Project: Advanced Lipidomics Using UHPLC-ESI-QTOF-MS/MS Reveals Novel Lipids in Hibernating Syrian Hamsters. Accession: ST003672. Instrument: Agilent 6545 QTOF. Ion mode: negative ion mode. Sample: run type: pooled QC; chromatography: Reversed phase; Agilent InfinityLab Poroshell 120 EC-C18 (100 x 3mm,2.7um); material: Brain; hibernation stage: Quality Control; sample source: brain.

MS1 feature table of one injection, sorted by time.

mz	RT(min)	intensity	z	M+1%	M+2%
585.255	2.25	7.5e2	-	-	-
768.267	2.25	7.4e2	-	-	-
746.287	2.26	2.1e3	1	36	-
598.254	2.26	1.3e3	1	36	-
686.266	2.26	1.2e3	1	41	-
702.239	2.26	1.1e3	1	35	-
572.298	2.27	8.8e2	-	-	-
265.217	2.28	7.8e2	-	-	-
338.269	2.30	2.1e3	1	31	-
476.278	2.31	2.2e3	1	37	-
509.288	2.33	2.9e3	1	24	-
431.302	2.34	9.8e2	-	-	-
180.940	2.35	1.2e3	-	-	-
246.981	2.35	8.7e2	-	-	-
335.220	2.37	2.4e3	1	22	-
415.272	2.37	9.5e2	-	-	-
323.258	2.37	8.8e2	-	-	-
151.026	2.38	1.1e3	-	-	-
417.223	2.38	8.9e2	-	-	-
423.251	2.39	3.5e3	1	24	-
507.214	2.39	7.7e2	-	-	-
573.241	2.40	4.2e3	1	33	10
393.242	2.40	3.0e3	1	38	-
349.214	2.40	2.7e3	1	25	-
447.191	2.40	2.1e3	1	32	28
305.215	2.40	1.6e3	-	-	-
529.195	2.40	1.4e3	1	26	-
737.245	2.40	8.5e2	-	-	-
429.208	2.40	8.1e2	1	44	-
485.222	2.40	7.7e2	-	-	-
1248.233	2.41	3.9e3	1	58	14
435.230	2.41	3.9e3	1	27	-
412.211	2.41	3.1e3	1	28	-
759.457	2.41	3.0e3	1	46	-
553.401	2.41	2.9e3	1	44	-
301.216	2.41	2.0e3	1	30	-
545.210	2.41	2.0e3	1	34	-
229.195	2.41	2.0e3	1	20	-
655.244	2.41	1.9e3	1	48	-
191.180	2.41	1.7e3	-	-	-
841.460	2.41	1.6e3	1	52	-
666.485	2.41	1.6e3	1	63	-
735.522	2.41	1.3e3	1	66	-
434.234	2.41	1.2e3	-	-	-
636.348	2.41	1.2e3	1	31	-
822.564	2.41	1.1e3	1	58	-
249.185	2.41	1.0e3	-	-	-
923.463	2.41	9.4e2	1	51	-
352.285	2.41	8.9e2	-	-	-
633.178	2.41	8.7e2	-	-	-
427.158	2.41	7.8e2	-	-	-
363.209	2.42	2.4e3	1	26	45
411.215	2.42	2.0e3	-	-	-
431.217	2.42	1.2e3	1	34	-
385.191	2.42	1.2e3	-	-	-
463.207	2.42	1.1e3	1	31	-
517.233	2.42	9.8e2	-	-	-
175.149	2.42	8.8e2	-	-	-
715.182	2.42	8.3e2	-	-	-
392.245	2.42	8.2e2	-	-	-
526.292	2.43	1.2e3	-	-	-
313.238	2.44	8.7e2	-	-	-
146.966	2.48	1.3e3	-	-	-
347.011	2.48	1.2e3	-	-	-
366.301	2.49	1.5e3	1	39	-
452.278	2.50	4.5e3	1	31	-
387.025	2.50	1.3e3	-	-	-
356.280	2.51	3.1e3	1	24	-
296.259	2.51	8.4e2	-	-	-
180.975	2.51	7.9e2	-	-	-
1006.009	2.52	1.3e3	1	26	-
469.026	2.52	1.0e3	-	-	-
361.259	2.53	4.6e3	1	23	-
364.960	2.54	1.3e3	-	-	-
449.267	2.54	3.2e3	1	32	-
143.991	2.54	1.2e3	-	-	-
349.274	2.55	1.3e3	1	26	-
228.938	2.55	9.6e2	-	-	-
589.233	2.57	1.1e3	-	-	-
473.283	2.57	1.1e3	-	-	-
361.191	2.57	9.8e2	-	-	-
407.217	2.57	9.2e2	-	-	-
609.179	2.57	8.4e2	-	-	-
543.225	2.57	7.6e2	-	-	-
1224.233	2.58	5.7e3	1	45	9
711.458	2.58	4.9e3	1	42	12
549.242	2.58	4.2e3	1	31	9
793.460	2.58	2.3e3	1	49	-
631.244	2.58	2.0e3	1	48	-
387.216	2.58	2.0e3	-	-	-
521.210	2.58	1.8e3	-	-	-
642.485	2.58	1.6e3	1	48	-
423.191	2.58	1.4e3	1	32	33
875.463	2.58	1.1e3	1	55	-
709.526	2.58	1.0e3	-	-	-
765.428	2.58	7.7e2	-	-	-
411.230	2.59	4.3e3	1	22	-
388.211	2.59	4.1e3	1	22	7
529.400	2.59	3.9e3	1	39	-
369.242	2.59	2.6e3	1	28	13
